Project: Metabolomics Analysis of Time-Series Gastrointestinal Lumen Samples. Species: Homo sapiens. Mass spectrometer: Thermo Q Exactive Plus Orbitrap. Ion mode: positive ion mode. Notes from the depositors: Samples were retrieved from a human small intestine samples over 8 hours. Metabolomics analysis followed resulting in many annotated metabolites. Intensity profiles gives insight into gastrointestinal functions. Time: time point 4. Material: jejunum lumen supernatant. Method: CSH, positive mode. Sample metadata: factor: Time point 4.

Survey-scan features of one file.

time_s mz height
491 214.035 6.4e5
491 214.065 1.7e5
491 214.113 1.4e5
492 857.730 1.6e5
492 197.168 1.0e5
493 214.032 6.9e5
493 304.262 1.1e5
493 215.106 1.2e5
493 130.162 1.1e5
493 312.255 1.1e5
494 196.220 1.1e5
494 125.987 1.1e5
495 350.255 1.7e5
495 237.077 1.6e5
495 214.036 4.6e5
496 346.882 1.2e5
496 647.561 3.4e5
497 198.177 2.2e5
497 602.862 1.5e5
497 177.022 1.1e5
498 214.034 7.1e5
498 214.145 5.2e5
498 214.126 1.2e5
499 178.135 1.2e5
500 214.147 7.0e5
500 862.713 1.3e5
501 215.106 1.1e5
501 198.177 2.8e5
501 214.120 1.2e5
502 214.064 1.6e5
502 214.113 1.5e5
502 805.552 1.1e5
502 198.197 1.3e5
502 172.134 1.1e5
503 214.958 1.6e5
503 197.168 1.1e5
503 228.233 1.1e5
503 650.647 3.2e5
503 617.550 1.2e5
504 880.725 1.7e5
